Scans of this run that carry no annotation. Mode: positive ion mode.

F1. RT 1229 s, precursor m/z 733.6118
strong (>30%): 184.1042 185.0423
medium (5-30%): 186.0981 715.6832
weak (<5%): 292.2246 609.6803

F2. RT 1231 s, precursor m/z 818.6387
strong (>30%): 760.6906
medium (5-30%): 184.1701 759.6131
weak (<5%): 504.4152

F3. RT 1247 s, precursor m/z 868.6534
strong (>30%): 810.7030
medium (5-30%): 502.3829 808.6337 809.5664
weak (<5%): 506.4335 584.4456

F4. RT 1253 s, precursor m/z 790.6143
strong (>30%): 184.0737 185.0773 186.0780
medium (5-30%): 187.0814
weak (<5%): 124.9999

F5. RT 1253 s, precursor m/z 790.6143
strong (>30%): 184.0397 185.0555 186.0254
medium (5-30%): 187.0487

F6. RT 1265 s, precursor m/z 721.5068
strong (>30%): 184.0782 597.6718
medium (5-30%): 185.1792 280.2638 281.1575 345.2445 464.4213 575.6667 588.7245 596.5561 643.7041 663.4714 686.6526 703.6576

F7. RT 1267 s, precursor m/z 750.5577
strong (>30%): 184.0736
medium (5-30%): 146.9820 185.0772 186.0777
weak (<5%): 124.9999 387.2897 604.5392 625.5154 626.5186

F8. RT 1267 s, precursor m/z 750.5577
strong (>30%): 184.0543 625.5901 626.6058
medium (5-30%): 185.0546 364.2520 387.3487 390.2905 392.3002 651.5848 663.5253 732.6884
weak (<5%): 186.0716 706.6218 707.5599

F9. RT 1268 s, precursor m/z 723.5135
strong (>30%): 599.5968 625.6357 663.5690 664.5832 705.7022
medium (5-30%): 184.0382 185.0798 537.4121 576.6713 577.6523 598.7026 603.6805 608.5332 706.6737

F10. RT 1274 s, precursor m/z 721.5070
strong (>30%): 184.0737
medium (5-30%): 185.0774 186.0780
weak (<5%): 124.9993

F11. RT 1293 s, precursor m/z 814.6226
strong (>30%): 184.0455
medium (5-30%): 185.0292 771.4678
weak (<5%): 186.0509 367.2529

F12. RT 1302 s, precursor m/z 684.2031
strong (>30%): 149.0453 221.0850 225.0436 341.0187 355.0710 359.0292 429.0896
medium (5-30%): 239.0955 266.9997 281.0517 285.0102 299.0625 400.9857 475.0046

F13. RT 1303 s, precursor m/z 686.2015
strong (>30%): 149.0452 221.0848 225.0436 341.0184 342.0188 343.0161 355.0706 356.0720 357.0685 359.0291 360.0294 361.0271 431.0879
medium (5-30%): 429.0893

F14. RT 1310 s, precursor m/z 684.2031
strong (>30%): 149.0452 221.0848 225.0435 341.0186 355.0707 359.0291 429.0896
medium (5-30%): 239.0954 266.9996 281.0517 285.0099 299.0625 400.9854 475.0051

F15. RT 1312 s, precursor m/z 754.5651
strong (>30%): 392.3206 393.3401 394.3401 736.6509
medium (5-30%): 361.3174 362.3060 363.3093 735.6547

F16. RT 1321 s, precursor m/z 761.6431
strong (>30%): 184.0608 185.0278
medium (5-30%): 186.0520 743.7580
weak (<5%): 742.6127

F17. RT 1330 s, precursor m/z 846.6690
strong (>30%): 184.0736
medium (5-30%): 98.0472 100.1059 146.9820 464.6687 482.3561 599.8413 641.5840 650.5556 663.5754 674.5378 722.5168 787.5671 846.6588

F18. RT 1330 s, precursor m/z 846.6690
strong (>30%): 787.6681 788.6677
medium (5-30%): 184.1059 661.7502 816.4911
weak (<5%): 629.0236 663.5488 703.9450 705.7295 807.8084 817.6211 829.5977 835.7040 837.3096

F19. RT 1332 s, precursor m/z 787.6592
strong (>30%): 184.0437
medium (5-30%): 185.0609 186.0352 768.7433 769.7957

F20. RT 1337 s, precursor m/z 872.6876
strong (>30%): 813.6954 814.7995
medium (5-30%): 184.1044 687.8936 689.7795 807.8361 812.6871 833.7819 842.4081 853.9359 854.7994 855.7402
weak (<5%): 834.8712 840.9724

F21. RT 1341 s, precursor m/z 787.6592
strong (>30%): 184.0071
medium (5-30%): 185.0742 186.1011 768.7958 769.7990

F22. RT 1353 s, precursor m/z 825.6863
strong (>30%): 184.0206
medium (5-30%): 765.5915 766.5666 807.7643
weak (<5%): 185.0247 641.5621 642.5805 795.3939 796.1433

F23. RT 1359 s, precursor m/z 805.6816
strong (>30%): 184.0720 776.3881 805.6903
medium (5-30%): 420.4257 590.6417 616.6154 746.6754 775.4343 787.7011 795.9785 796.8841
weak (<5%): 185.0260 421.4235 511.0139

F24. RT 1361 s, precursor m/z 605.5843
strong (>30%): 299.2449 346.3401 570.5648 588.5814
medium (5-30%): 569.7120 587.9196
weak (<5%): 300.2651 586.5541

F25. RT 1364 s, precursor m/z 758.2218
strong (>30%): 149.0452 184.0737 221.0849 281.0516 299.0623 341.0186 355.0708 359.0292 415.0376
medium (5-30%): 147.0660 225.0434 239.0955 344.9772 429.0895

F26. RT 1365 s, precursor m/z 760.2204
strong (>30%): 149.0451 184.0736 221.0848 225.0434 281.0515 282.0521 283.0489 299.0622 301.0596 341.0184 343.0164 359.0290 415.0370 417.0357

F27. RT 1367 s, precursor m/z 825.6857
strong (>30%): 184.0455
medium (5-30%): 765.6736 766.6344 807.7323
weak (<5%): 198.0729 764.6563 795.8956

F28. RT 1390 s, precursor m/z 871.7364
strong (>30%): 688.5984 812.6390
medium (5-30%): 633.4338 686.5873 689.6436 811.4814 813.7121 835.7589 853.0303 853.7902
weak (<5%): 687.9437 746.6729 809.7156 837.7759

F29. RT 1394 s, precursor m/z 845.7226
strong (>30%): 184.0737
medium (5-30%): 104.1069 185.0775 520.8314 521.3356 521.8301 612.6065
weak (<5%): 125.0002 186.0773 264.2699 402.0738 492.2919 613.6125 631.6159

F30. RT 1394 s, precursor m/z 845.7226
strong (>30%): 630.7636 836.5206 837.2581
medium (5-30%): 184.1358 521.4783 530.1848 530.9236 531.5284 607.4115 631.8318 807.8273 815.8400 816.7811 827.8983

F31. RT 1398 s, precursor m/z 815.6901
strong (>30%): 184.0822
medium (5-30%): 185.0318 186.0556 797.6993
weak (<5%): 786.1360 806.7084

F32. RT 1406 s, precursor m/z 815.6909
strong (>30%): 184.0504 797.7032
medium (5-30%): 185.0434 186.0452
weak (<5%): 796.5784

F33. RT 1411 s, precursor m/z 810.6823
strong (>30%): 184.0737 626.5848 627.5895
medium (5-30%): 146.9822 264.2690 750.5774 751.5825
weak (<5%): 125.0001 185.0770 198.0891 262.2542 263.2560 278.2832 283.2625

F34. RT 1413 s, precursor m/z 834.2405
strong (>30%): 149.0451 221.0848 281.0513 299.0621 355.0707 356.0712 357.0681
medium (5-30%): 184.0733 239.0953 282.0525 283.0486 301.0593 415.0381 417.0363

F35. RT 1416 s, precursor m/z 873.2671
strong (>30%): 812.7587 813.6897 814.7288 854.7847 855.6582
medium (5-30%): 689.5682 690.5678 747.8228 748.8164 749.6259 797.0134 812.0955 837.6978 856.6225

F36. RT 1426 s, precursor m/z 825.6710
strong (>30%): 641.6059 642.6088 766.6004
medium (5-30%): 146.9822 640.6016 765.5986 825.6762

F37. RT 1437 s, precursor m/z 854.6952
strong (>30%): 184.0612
medium (5-30%): 185.0477 794.6866 795.7241
weak (<5%): 186.1286 671.7466

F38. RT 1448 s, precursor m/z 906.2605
strong (>30%): 149.0452 184.0737 221.0848 225.0434 281.0516 299.0623 341.0184 355.0707 359.0291 429.0894
medium (5-30%): 239.0953 285.0100 400.9854 415.0374

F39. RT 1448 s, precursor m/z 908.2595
strong (>30%): 149.0452 221.0849 225.0435 281.0517 285.0103 299.0622 341.0183 342.0186 343.0168 355.0709 356.0711 357.0684 359.0294 361.0271

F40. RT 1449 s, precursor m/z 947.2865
strong (>30%): 184.0734
medium (5-30%): 188.0924 236.9722 426.7290 573.8403 638.8957 649.3102 708.3910 781.3555 932.5590
weak (<5%): 141.0028 250.9545 269.6974 272.8139

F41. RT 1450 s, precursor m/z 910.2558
strong (>30%): 149.0452 184.0735 221.0847 223.0816 225.0434 281.0519 283.0490 341.0181 343.0159 355.0713 356.0709 357.0683 359.0294 361.0272

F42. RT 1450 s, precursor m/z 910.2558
strong (>30%): 355.0547 356.0658 357.0209 429.0896 430.0845 431.0768 432.0421 433.0580 892.8353
medium (5-30%): 342.9918 358.0590 635.4452 873.7570 891.6363

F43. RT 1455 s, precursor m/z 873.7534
strong (>30%): 635.4327 690.5289 837.7267 838.8236 855.7592 856.7309
medium (5-30%): 599.6194 615.7335 636.8098 813.6932 814.6252 815.8053 843.4957 855.0306

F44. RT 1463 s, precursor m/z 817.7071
strong (>30%): 184.0394 817.7034
medium (5-30%): 185.0520 186.0873 799.7491
weak (<5%): 693.6015

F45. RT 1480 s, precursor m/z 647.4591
strong (>30%): 647.4606
medium (5-30%): 441.2931
weak (<5%): 147.1173 189.1643 291.1153 347.1781 385.2305 403.2411 442.2964 591.3980 592.4011

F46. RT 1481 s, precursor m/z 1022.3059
strong (>30%): 663.7670 664.6753 824.7448 937.1325 937.8164 961.7389 962.7018 963.7068 964.7801 978.6588 983.3817 986.6999 1003.9568 1004.9272

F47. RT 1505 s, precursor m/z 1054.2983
strong (>30%): 149.0452 221.0849 225.0434 281.0515 285.0101 299.0623 341.0185 355.0707 359.0290 415.0374
medium (5-30%): 239.0954 266.9996 344.9771 400.9854

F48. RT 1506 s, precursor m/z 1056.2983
strong (>30%): 149.0452 221.0850 225.0435 281.0513 285.0102 299.0623 341.0184 355.0708 356.0711 357.0686 359.0292
medium (5-30%): 239.0958 282.0514 415.0367

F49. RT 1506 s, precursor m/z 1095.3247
strong (>30%): 1078.1621
medium (5-30%): 974.7997 980.1078 980.9791 1008.0219 1011.3549 1035.3711 1036.2198 1037.0331 1037.9966 1039.1724 1059.8762 1076.1255 1079.5872

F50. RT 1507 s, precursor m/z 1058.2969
strong (>30%): 149.0452 221.0847 225.0437 281.0516 282.0520 283.0489 299.0623 341.0184 343.0161 355.0704 356.0708 357.0684 359.0299 361.0263

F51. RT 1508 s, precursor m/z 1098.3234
strong (>30%): 854.8129 931.0490 996.1249 1013.6511 1037.2347 1038.1256 1038.9908 1075.3054 1078.0051 1080.0819 1081.0051 1081.9779
medium (5-30%): 1062.6583 1063.8917

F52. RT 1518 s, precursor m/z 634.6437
strong (>30%): 264.2693 265.2724
medium (5-30%): 252.2695 253.2728 266.2773 282.2799 283.2833 284.2860 368.3898 616.6390 634.6461
weak (<5%): 254.2760 369.3932 615.6282

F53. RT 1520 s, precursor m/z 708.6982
strong (>30%): 632.7731 650.6149 690.6688
medium (5-30%): 411.3925 648.3026 663.6381 689.7916 691.5858
weak (<5%): 311.3379 452.5020 581.4683 663.0347 673.5052 681.6984

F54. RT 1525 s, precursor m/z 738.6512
strong (>30%): 439.4325 440.4158 441.3796 520.5031 521.4714
medium (5-30%): 464.4240 492.4419 493.4252 519.5109 549.4932 577.5279 720.7096 721.6657 738.6539

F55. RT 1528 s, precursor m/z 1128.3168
strong (>30%): 149.0454 221.0852 225.0437 239.0957 281.0519 285.0106 299.0627 341.0190 342.0191 355.0712 356.0718 359.0296
medium (5-30%): 282.0526 360.0300

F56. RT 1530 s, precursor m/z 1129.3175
strong (>30%): 149.0452 221.0849 225.0435 281.0514 285.0102 299.0622 341.0182 342.0190 355.0706 356.0707 357.0677 359.0291 360.0291
medium (5-30%): 239.0952

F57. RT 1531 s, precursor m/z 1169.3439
strong (>30%): 432.5174 805.4467 1082.2622 1135.1372 1147.2511 1152.1018 1153.0646
medium (5-30%): 882.0903 895.3888 970.3093 1034.7472 1096.1189 1106.8811 1112.7260

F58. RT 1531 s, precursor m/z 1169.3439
strong (>30%): 1109.6804 1150.9862 1151.9801
medium (5-30%): 734.7018 790.8902 841.3420 846.2253 953.3015 987.0198 1019.0389 1028.0267 1095.6984 1125.4580 1133.7228

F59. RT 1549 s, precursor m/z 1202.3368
strong (>30%): 149.0451 221.0849 225.0435 281.0513 285.0099 299.0620 341.0185 355.0706 359.0285 415.0379
medium (5-30%): 239.0950 266.9999 344.9772 400.9849

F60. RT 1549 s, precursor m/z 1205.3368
strong (>30%): 149.0452 221.0850 225.0435 239.0959 281.0516 282.0520 285.0102 299.0626 341.0186 342.0179 355.0704 356.0720 359.0291
medium (5-30%): 222.0850

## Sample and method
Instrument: LTQ Velos ETD
Run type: pooled QC
Method: LC-MS/MS lipidomics positive mode
Study: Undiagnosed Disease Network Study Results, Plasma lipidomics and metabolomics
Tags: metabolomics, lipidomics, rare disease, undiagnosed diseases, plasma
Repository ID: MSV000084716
